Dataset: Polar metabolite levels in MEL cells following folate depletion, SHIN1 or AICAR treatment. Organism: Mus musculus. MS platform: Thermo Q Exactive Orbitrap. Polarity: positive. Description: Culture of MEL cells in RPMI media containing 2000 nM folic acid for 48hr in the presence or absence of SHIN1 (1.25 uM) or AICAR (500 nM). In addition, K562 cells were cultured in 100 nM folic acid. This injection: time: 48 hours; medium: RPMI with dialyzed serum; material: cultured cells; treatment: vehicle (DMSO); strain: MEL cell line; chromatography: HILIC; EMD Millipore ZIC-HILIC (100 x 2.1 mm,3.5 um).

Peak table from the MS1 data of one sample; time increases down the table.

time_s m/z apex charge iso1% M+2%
442 116.064 5.7e5 - - -
442 122.089 5.4e5 - - -
442 321.093 3.7e5 - - -
442 288.071 3.4e5 - - -
442 157.097 3.3e5 - - -
442 328.065 3.1e5 - - -
442 303.082 3.0e5 - - -
442 364.088 2.8e5 - - -
442 299.087 2.8e5 - - -
442 474.124 2.7e5 - - -
442 257.149 2.5e5 - - -
442 304.066 2.5e5 - - -
442 317.098 2.4e5 - - -
442 343.077 2.3e5 - - -
443 348.104 6.1e5 - - -
444 231.134 1.0e6 - - -
444 331.077 6.8e5 1 23 14
444 241.117 6.7e5 - - -
444 288.119 6.6e5 - - -
444 121.088 6.2e5 - - -
444 446.141 5.6e5 1 25 -
444 276.119 5.3e5 - - -
444 124.088 3.9e5 - - -
444 290.135 3.3e5 - - -
444 359.072 2.7e5 - - -
444 437.104 2.7e5 1 12 -
444 242.125 2.4e5 - - -
446 116.077 1.6e6 - - -
446 116.037 1.1e6 - - -
446 161.056 9.7e5 - - -
446 116.038 9.0e5 - - -
446 337.161 8.5e5 1 18 -
446 116.080 5.7e5 - - -
446 285.072 5.5e5 1 20 -
446 390.067 5.4e5 1 6 -
446 221.999 3.9e5 - - -
446 469.167 3.6e5 - - -
446 505.131 3.4e5 - - -
446 372.056 3.3e5 - - -
446 237.148 2.9e5 - - -
446 242.158 2.8e5 - - -
446 122.120 2.5e5 - - -
447 298.128 8.5e5 - - -
448 194.103 1.4e6 - - -
448 354.202 6.3e5 - - -
448 133.061 2.9e5 - - -
451 241.155 1.8e6 - - -
451 327.159 7.9e5 1 17 2
451 134.081 4.2e5 - - -
451 215.103 3.4e5 - - -
451 290.111 2.2e5 - - -
453 74.097 1.5e6 - - -
453 269.075 8.6e5 1 14 -
453 189.124 6.2e5 - - -
453 202.083 6.2e5 - - -
453 217.119 4.0e5 - - -
453 211.072 3.5e5 - - -
453 178.071 2.4e5 - - -
453 333.170 2.3e5 - - -
454 378.140 1.7e6 1 14 2
455 113.035 1.3e6 - - -
455 143.082 1.2e6 - - -
455 366.096 1.1e6 1 11 -
455 203.067 6.5e5 - - -
455 184.061 5.8e5 - - -
455 301.055 5.2e5 1 15 -
455 786.164 5.0e5 1 29 -
455 248.090 3.8e5 - - -
455 95.024 3.5e5 - - -
455 384.153 3.3e5 - - -
455 129.066 3.1e5 - - -
456 343.234 3.0e5 1 8 -
456 383.117 2.4e5 - - -
458 130.068 1.7e6 - - -
458 245.066 1.5e6 1 10 -
458 187.072 1.4e6 - - -
458 123.044 1.3e6 - - -
458 127.076 1.1e6 - - -
458 156.075 1.0e6 - - -
458 229.082 9.1e5 - - -
458 169.061 9.0e5 - - -
458 119.049 7.8e5 - - -
458 147.044 7.3e5 - - -
458 173.082 5.7e5 - - -
458 150.076 5.2e5 - - -
458 323.109 4.7e5 1 5 -
458 144.096 3.8e5 - - -
458 115.039 3.2e5 - - -
458 285.058 3.2e5 - - -
458 155.093 2.8e5 - - -
458 344.059 2.8e5 - - -
459 454.178 4.9e5 1 9 -
460 399.147 2.0e6 1 9 -
460 389.120 1.1e6 1 14 -
460 235.039 5.2e5 - - -
460 210.097 4.4e5 - - -
460 522.180 3.9e5 1 19 -
460 150.998 3.7e5 - - -
460 229.155 3.3e5 - - -
460 444.151 3.2e5 1 24 -
460 194.113 2.8e5 - - -
460 512.152 2.3e5 1 22 -
462 232.082 5.7e5 - - -
462 243.029 4.5e5 - - -
462 254.033 4.3e5 - - -
462 163.006 3.2e5 - - -
464 238.073 1.7e6 - - -
464 336.093 1.4e6 1 13 1
464 328.124 1.3e6 1 12 -
464 153.066 9.8e5 - - -
464 334.077 7.8e5 1 15 -
464 322.077 7.5e5 1 14 -
464 162.040 5.6e5 - - -
464 327.104 4.8e5 - - -
464 119.034 4.3e5 - - -
464 146.081 4.1e5 - - -
464 237.077 4.0e5 - - -
464 280.136 3.4e5 - - -
464 255.017 3.3e5 - - -
464 233.113 3.3e5 - - -
464 362.072 3.2e5 - - -
464 276.057 3.0e5 - - -
464 188.092 3.0e5 - - -
464 468.116 2.9e5 1 9 -
464 365.119 2.7e5 - - -
464 314.051 2.7e5 1 8 28
464 292.103 2.6e5 - - -
464 209.012 2.4e5 - - -
464 761.588 2.3e5 - - -
464 786.601 2.3e5 1 59 -
464 160.097 2.2e5 - - -
466 316.067 4.1e5 - - -
466 311.109 4.0e5 - - -
467 369.114 1.7e6 1 14 4
467 144.029 1.6e6 - - -
467 200.103 1.1e6 - - -
467 374.070 8.6e5 1 14 -
467 234.097 7.3e5 - - -
467 246.001 7.0e5 - - -
467 330.093 5.3e5 1 16 -
467 214.083 5.0e5 - - -
467 242.030 3.3e5 - - -
467 392.060 2.7e5 1 9 -
467 232.093 2.6e5 - - -
468 296.098 1.2e6 1 10 2
468 298.056 8.1e5 1 15 -
469 201.040 7.7e5 - - -
469 231.050 3.9e5 - - -
469 209.045 2.8e5 - - -
469 407.094 2.7e5 - - -
469 130.159 2.3e5 - - -
470 294.082 1.4e6 - - -
470 266.087 7.8e5 1 10 -
470 271.043 3.0e5 - - -
471 252.072 1.8e6 1 10 -
471 106.086 1.5e6 - - -
471 191.103 5.1e5 - - -
471 218.066 4.6e5 - - -
471 235.045 4.1e5 - - -
471 222.043 3.3e5 - - -
471 235.129 3.1e5 - - -
471 390.067 3.0e5 - - -
471 232.129 2.9e5 - - -
471 372.056 2.8e5 - - -
471 124.087 2.4e5 - - -
471 267.038 2.3e5 - - -
471 296.073 2.2e5 - - -
472 282.147 2.3e5 - - -
474 349.088 2.0e6 1 13 3
474 152.048 1.0e6 - - -
474 332.062 9.7e5 - - -
474 236.014 6.4e5 - - -
474 89.031 6.4e5 - - -
474 123.041 6.1e5 - - -
474 246.109 4.3e5 - - -
474 354.044 4.0e5 - - -
474 148.043 3.2e5 - - -
474 178.059 2.5e5 - - -
474 273.001 2.5e5 - - -
476 90.032 6.0e5 - - -
476 186.160 4.2e5 - - -
476 192.098 2.8e5 - - -
476 204.098 2.6e5 - - -
478 111.017 5.9e5 - - -
478 89.037 5.3e5 - - -
478 239.077 2.9e5 - - -
478 208.093 2.5e5 - - -
480 146.165 1.5e6 1 8 -
480 261.084 1.2e6 1 7 -
480 202.071 9.0e5 - - -
480 230.114 6.9e5 - - -
480 279.159 5.1e5 - - -
480 136.062 4.4e5 - - -
480 371.113 3.4e5 - - -
480 295.088 3.3e5 - - -
480 160.061 2.8e5 - - -
480 255.098 2.7e5 - - -
480 119.082 2.6e5 - - -
480 138.055 2.4e5 - - -
480 218.114 2.2e5 - - -
482 266.070 5.4e5 - - -
483 385.129 1.5e6 1 15 6
483 175.072 1.2e6 - - -
483 205.082 1.2e6 - - -
483 212.056 1.1e6 - - -
483 317.098 7.5e5 1 12 -
483 147.023 6.8e5 - - -
483 264.108 6.5e5 - - -
483 276.196 5.9e5 1 21 -
483 244.080 5.0e5 - - -
483 299.088 3.2e5 - - -
483 188.103 3.0e5 - - -
483 310.113 3.0e5 - - -
483 359.072 2.7e5 1 7 30
485 195.038 1.8e6 - - -
485 243.098 1.0e6 - - -
485 213.124 8.5e5 - - -
485 200.017 7.9e5 - - -
485 259.093 7.3e5 - - -
485 141.030 6.2e5 - - -
485 350.102 5.7e5 - - -
485 163.072 5.0e5 - - -
485 240.108 4.9e5 - - -
485 224.059 4.8e5 - - -
485 226.180 4.3e5 - - -
485 276.119 4.2e5 - - -
485 236.077 4.0e5 - - -
485 380.149 3.6e5 1 25 -
485 292.114 3.5e5 - - -
485 194.041 3.5e5 - - -
485 245.029 3.3e5 - - -
485 304.083 2.8e5 - - -
485 227.108 2.7e5 - - -
485 211.012 2.4e5 - - -
486 287.088 1.6e6 1 14 -
486 365.083 4.3e5 - - -
486 344.182 2.8e5 1 9 -
487 117.066 1.4e6 - - -
487 315.083 1.3e6 1 14 -
487 229.043 1.1e6 - - -
487 146.045 1.1e6 - - -
487 189.051 6.9e5 - - -
487 313.053 6.4e5 - - -
487 344.116 4.9e5 - - -
487 246.022 4.7e5 - - -
487 252.108 4.4e5 - - -
487 218.988 3.9e5 - - -
487 443.111 3.4e5 - - -
487 158.154 3.3e5 - - -
487 205.046 3.3e5 - - -
487 262.105 3.2e5 - - -
487 245.038 3.0e5 - - -
487 188.019 2.8e5 - - -
487 175.108 2.3e5 - - -
487 145.061 2.2e5 - - -
488 405.571 5.5e5 2 25 -
490 279.046 1.2e6 1 13 12
490 172.059 1.0e6 - - -
490 175.024 8.7e5 - - -
490 78.036 7.4e5 - - -
490 147.077 6.8e5 - - -
490 215.055 5.0e5 - - -
490 308.098 4.6e5 - - -
490 592.996 3.7e5 - - -
490 193.083 3.1e5 - - -
490 416.555 2.7e5 - - -
490 197.006 2.4e5 - - -
490 295.024 2.3e5 - - -
491 442.979 7.9e5 1 20 -
492 171.070 1.5e6 - - -
492 158.093 9.2e5 - - -
492 244.129 8.3e5 - - -
492 194.049 6.6e5 - - -
492 276.066 6.2e5 - - -
492 383.155 5.7e5 - - -
492 167.053 4.1e5 - - -
492 100.112 3.5e5 - - -
492 342.093 3.4e5 - - -
492 172.054 2.9e5 - - -
492 746.606 2.7e5 - - -
493 333.031 2.5e5 - - -
494 173.067 1.6e6 - - -
494 77.027 1.5e6 - - -
494 174.071 1.2e6 - - -
494 225.048 1.1e6 - - -
494 78.037 1.0e6 - - -
494 107.066 8.9e5 - - -
494 156.040 6.8e5 - - -
494 153.040 6.7e5 - - -
494 173.074 5.3e5 - - -
494 74.024 4.3e5 - - -
494 187.035 2.7e5 - - -
494 326.089 2.4e5 - - -
495 301.067 7.1e5 1 16 -
496 204.064 4.7e5 - - -
496 172.007 3.3e5 - - -
496 256.045 3.2e5 - - -
496 149.035 2.8e5 - - -
496 200.041 2.5e5 - - -
499 162.076 1.5e6 - - -
499 232.082 1.5e6 1 13 -
499 347.089 9.6e5 1 20 -
499 292.067 9.0e5 1 11 -
499 365.098 4.8e5 1 30 -
499 121.040 4.5e5 - - -
499 199.072 4.5e5 - - -
499 271.056 3.8e5 - - -
499 213.016 3.4e5 - - -
499 236.150 3.4e5 - - -
499 260.077 3.1e5 - - -
500 291.119 3.8e5 - - -
501 279.119 1.5e6 1 17 -
501 177.088 1.3e6 - - -
501 216.051 7.5e5 - - -
501 174.076 6.4e5 - - -
501 248.077 5.9e5 - - -
501 352.088 4.5e5 - - -
501 139.050 4.5e5 - - -
501 230.066 3.7e5 - - -
501 203.058 3.5e5 - - -
501 212.106 3.1e5 - - -
501 226.092 2.6e5 - - -
501 272.088 2.5e5 - - -
501 212.105 2.3e5 - - -
501 353.119 2.2e5 - - -
502 321.093 6.7e5 1 22 -
502 347.073 2.8e5 - - -
503 369.114 1.4e6 1 12 -
503 150.076 8.4e5 - - -
503 88.039 8.2e5 - - -
503 189.037 6.9e5 - - -
503 458.131 5.6e5 - - -
503 168.077 4.3e5 - - -
503 334.983 3.7e5 - - -
503 301.103 3.2e5 - - -
503 300.071 2.4e5 - - -
503 397.109 2.2e5 - - -
504 424.122 3.6e5 - - -
504 413.063 3.5e5 1 8 -
505 119.034 1.6e6 - - -
505 137.045 1.0e6 - - -
505 311.029 9.8e5 1 12 -
505 447.066 9.7e5 1 14 -
505 173.021 9.0e5 - - -
505 297.040 8.8e5 1 4 -
505 431.089 7.4e5 1 23 -
505 391.081 6.5e5 1 23 -
505 245.077 4.5e5 - - -
505 98.984 4.2e5 - - -
505 91.039 4.1e5 - - -
505 352.056 3.2e5 - - -
505 227.103 3.1e5 - - -
505 458.077 3.1e5 1 11 -
505 235.030 3.0e5 - - -
505 378.115 2.6e5 - - -
505 245.113 2.6e5 - - -
505 129.036 2.4e5 - - -
505 463.033 2.4e5 1 16 -
505 223.027 2.4e5 - - -
507 263.057 4.7e5 - - -
507 450.092 4.5e5 - - -
507 302.087 3.3e5 - - -
508 332.065 1.6e6 - - -
508 293.098 1.2e6 1 14 -
508 90.055 1.2e6 - - -
508 278.087 1.1e6 1 11 -
508 236.077 1.0e6 - - -
508 214.071 9.9e5 - - -
508 143.045 9.9e5 - - -
508 297.028 9.3e5 1 4 -
508 337.020 8.4e5 1 5 -
508 442.118 7.6e5 1 19 -
508 284.077 5.3e5 1 7 -
508 200.056 5.3e5 - - -
508 390.097 4.8e5 1 24 -
508 171.040 4.6e5 - - -
508 291.083 4.2e5 - - -
508 235.063 4.1e5 - - -
508 373.088 4.1e5 - - -
508 336.078 3.9e5 - - -
508 455.047 3.9e5 1 9 -
508 441.121 3.8e5 - - -
508 315.038 3.1e5 - - -
508 392.119 3.0e5 - - -
508 382.115 2.9e5 - - -
508 280.072 2.9e5 - - -
508 274.056 2.7e5 - - -
508 134.045 2.6e5 - - -
508 140.034 2.5e5 - - -
508 218.030 2.4e5 - - -
508 161.056 2.4e5 - - -
509 281.068 1.5e6 1 13 -
509 257.077 1.4e6 1 10 -
509 275.088 1.4e6 - - -
509 351.104 9.5e5 1 17 -
509 259.006 7.0e5 - - -
509 349.077 5.2e5 - - -
509 335.109 2.4e5 - - -
509 410.042 2.4e5 - - -
510 113.071 1.9e6 - - -
